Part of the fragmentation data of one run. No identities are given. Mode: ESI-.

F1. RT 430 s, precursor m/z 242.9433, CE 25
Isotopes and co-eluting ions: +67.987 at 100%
(146.960 290)
(174.955 999)
(200.922 47)
(225.150 94)

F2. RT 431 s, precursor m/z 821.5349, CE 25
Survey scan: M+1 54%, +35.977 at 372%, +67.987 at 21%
(173.840 232)
(281.249 999)
(329.249 756)
(444.868 330)
(821.528 655)

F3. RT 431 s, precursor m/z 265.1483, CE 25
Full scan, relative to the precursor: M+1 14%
(96.958 92)
(136.928 80)
(219.846 175)
(265.148 999)

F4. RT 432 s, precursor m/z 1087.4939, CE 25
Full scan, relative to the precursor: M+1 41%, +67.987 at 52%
(79.876 123)
(155.828 152)
(241.012 178)
(330.984 175)
(398.968 260)
(568.812 144)
(714.179 127)
(866.851 142)
(883.531 999)
(1019.826 153)

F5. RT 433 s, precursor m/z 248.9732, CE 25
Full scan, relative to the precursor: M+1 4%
(112.984 13)
(248.973 999)

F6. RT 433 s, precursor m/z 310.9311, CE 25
(146.960 70)
(149.096 133)
(174.955 999)

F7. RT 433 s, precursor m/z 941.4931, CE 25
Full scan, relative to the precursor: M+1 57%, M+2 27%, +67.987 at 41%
(169.180 279)
(269.161 276)
(281.248 349)
(356.093 280)
(360.389 277)
(389.291 270)
(480.379 331)
(807.600 301)
(883.531 999)

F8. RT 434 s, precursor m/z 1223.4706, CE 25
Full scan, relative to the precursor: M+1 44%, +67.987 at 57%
(78.959 332)
(145.939 319)
(197.104 335)
(279.825 306)
(398.969 356)
(581.041 999)
(883.538 492)

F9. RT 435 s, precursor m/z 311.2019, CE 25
(96.910 58)
(134.016 59)
(135.887 69)
(149.097 149)
(174.955 999)
(271.212 63)
(311.198 763)

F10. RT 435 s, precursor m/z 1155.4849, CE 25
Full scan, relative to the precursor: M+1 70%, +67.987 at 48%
(265.992 372)
(330.980 443)
(387.382 400)
(398.967 999)
(422.779 434)
(883.528 836)
(980.287 484)

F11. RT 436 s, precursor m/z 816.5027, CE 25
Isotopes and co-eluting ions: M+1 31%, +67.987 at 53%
(112.985 999)
(332.241 201)
(470.202 227)
(545.706 246)
(581.013 252)
(581.099 583)

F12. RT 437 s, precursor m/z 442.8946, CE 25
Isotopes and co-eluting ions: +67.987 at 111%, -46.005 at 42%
(102.955 999)
(112.985 208)
(236.145 166)
(238.931 389)

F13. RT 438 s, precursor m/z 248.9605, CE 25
(112.984 999)

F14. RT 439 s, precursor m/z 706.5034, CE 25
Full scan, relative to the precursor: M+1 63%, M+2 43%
(189.922 803)
(207.874 862)
(292.819 811)
(295.136 910)
(372.081 975)
(577.864 999)

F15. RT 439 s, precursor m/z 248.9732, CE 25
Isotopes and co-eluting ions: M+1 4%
(112.984 17)
(248.973 999)

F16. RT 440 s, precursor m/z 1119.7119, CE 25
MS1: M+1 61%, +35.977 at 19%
(205.159 585)
(257.936 263)
(280.238 290)
(419.356 266)
(901.551 303)
(1119.707 999)

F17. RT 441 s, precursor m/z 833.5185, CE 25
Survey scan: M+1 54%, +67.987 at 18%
(152.994 349)
(198.002 221)
(281.251 481)
(833.513 999)

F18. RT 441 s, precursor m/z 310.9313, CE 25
(75.099 39)
(89.984 38)
(110.004 44)
(146.960 66)
(149.096 85)
(162.001 43)
(174.955 999)
(200.166 42)
(297.713 46)

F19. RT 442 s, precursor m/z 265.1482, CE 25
(219.845 208)
(247.923 91)
(265.148 999)

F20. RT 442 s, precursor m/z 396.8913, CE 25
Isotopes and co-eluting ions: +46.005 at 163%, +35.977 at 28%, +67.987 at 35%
(97.478 439)
(112.743 302)
(146.922 902)
(181.260 296)
(192.928 999)
(202.362 317)
(376.664 293)

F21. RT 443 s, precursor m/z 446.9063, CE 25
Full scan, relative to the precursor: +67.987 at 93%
(82.543 72)
(97.479 270)
(106.799 70)
(110.728 81)
(174.956 999)
(242.943 338)
(332.263 84)
(390.571 88)

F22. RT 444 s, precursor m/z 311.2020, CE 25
(83.923 48)
(146.960 113)
(149.096 85)
(171.850 58)
(174.955 999)
(204.875 52)
(230.152 69)
(311.199 696)

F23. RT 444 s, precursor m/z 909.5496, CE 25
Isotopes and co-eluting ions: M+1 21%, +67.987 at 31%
(241.011 461)
(303.235 379)
(365.299 427)
(462.658 383)
(582.181 391)
(596.983 425)
(873.759 423)
(882.531 429)
(909.542 999)

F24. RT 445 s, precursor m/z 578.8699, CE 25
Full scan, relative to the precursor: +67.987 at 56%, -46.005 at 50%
(82.957 629)
(99.088 634)
(102.955 902)
(238.930 999)
(335.127 638)
(369.441 758)
(370.021 687)
(392.412 714)
(527.093 810)

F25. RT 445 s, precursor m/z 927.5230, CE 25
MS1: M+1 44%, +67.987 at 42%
(97.032 201)
(112.984 365)
(205.148 207)
(232.189 295)
(273.200 222)
(389.015 238)
(841.271 272)
(850.010 293)
(859.532 999)

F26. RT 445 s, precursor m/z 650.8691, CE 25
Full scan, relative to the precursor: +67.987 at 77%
(75.020 268)
(174.955 834)
(207.095 256)
(242.943 999)
(258.240 288)
(310.931 422)
(378.919 230)
(391.059 240)
(581.031 465)
(646.498 275)

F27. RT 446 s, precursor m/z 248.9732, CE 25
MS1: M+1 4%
(112.984 15)
(248.973 999)

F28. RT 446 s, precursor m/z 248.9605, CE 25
(112.984 999)

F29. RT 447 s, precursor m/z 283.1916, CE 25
(200.966 364)
(265.331 294)
(283.192 999)

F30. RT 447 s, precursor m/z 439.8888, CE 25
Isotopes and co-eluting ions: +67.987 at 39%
(84.329 607)
(97.478 999)
(104.672 593)
(108.545 532)
(117.607 527)
(130.329 666)
(160.097 610)
(209.635 548)
(235.926 590)
(255.555 534)

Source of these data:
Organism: Homo sapiens
Instrument: Thermo Q Exactive Orbitrap
Sample: blank injection
Study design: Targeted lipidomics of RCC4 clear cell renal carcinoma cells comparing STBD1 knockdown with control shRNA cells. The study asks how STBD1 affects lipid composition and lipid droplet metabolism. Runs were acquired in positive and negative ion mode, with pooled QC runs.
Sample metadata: extract: methanol-chloroform lipid extraction; strain: RCC4; method: negative ion mode; material: renal cancer cells; genotype: control shRNA (shNC); medium: DMEM with 10% fetal bovine serum
Dataset: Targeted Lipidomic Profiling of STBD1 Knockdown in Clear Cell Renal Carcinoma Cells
